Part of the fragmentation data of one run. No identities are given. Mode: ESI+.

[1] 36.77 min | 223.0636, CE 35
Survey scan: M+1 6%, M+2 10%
strong (>30%): 207.081
medium (5-30%): 209.054

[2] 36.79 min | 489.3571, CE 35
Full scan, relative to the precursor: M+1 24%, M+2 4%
strong (>30%): 364.202 443.343 443.969
medium (5-30%): 442.297

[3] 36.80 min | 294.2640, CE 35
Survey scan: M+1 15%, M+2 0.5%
strong (>30%): 249.087

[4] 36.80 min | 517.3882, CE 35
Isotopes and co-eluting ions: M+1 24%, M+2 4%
strong (>30%): 392.143 471.905
medium (5-30%): 471.180 501.456 502.094
weak (<5%): 503.112

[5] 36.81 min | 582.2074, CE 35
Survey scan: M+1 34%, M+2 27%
strong (>30%): 370.955
medium (5-30%): 355.067 518.722

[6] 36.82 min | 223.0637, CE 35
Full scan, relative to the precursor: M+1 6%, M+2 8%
strong (>30%): 207.093
medium (5-30%): 209.083

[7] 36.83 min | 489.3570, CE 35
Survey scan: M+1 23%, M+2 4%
strong (>30%): 443.805
medium (5-30%): 364.225
weak (<5%): 442.335

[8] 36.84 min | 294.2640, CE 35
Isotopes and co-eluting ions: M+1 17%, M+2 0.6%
strong (>30%): 249.080

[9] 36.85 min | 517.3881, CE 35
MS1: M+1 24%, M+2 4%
strong (>30%): 392.151 471.875
medium (5-30%): 470.963 502.266
weak (<5%): 501.240

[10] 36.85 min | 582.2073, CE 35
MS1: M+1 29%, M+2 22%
strong (>30%): 370.954
medium (5-30%): 355.094 518.689
weak (<5%): 223.045

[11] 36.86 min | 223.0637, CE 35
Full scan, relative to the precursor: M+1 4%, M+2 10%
strong (>30%): 207.092
medium (5-30%): 209.128

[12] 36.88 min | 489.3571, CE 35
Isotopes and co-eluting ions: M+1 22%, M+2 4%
strong (>30%): 364.171 443.278 443.931

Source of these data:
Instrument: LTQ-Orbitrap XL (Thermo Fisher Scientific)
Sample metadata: blank or medium control
Data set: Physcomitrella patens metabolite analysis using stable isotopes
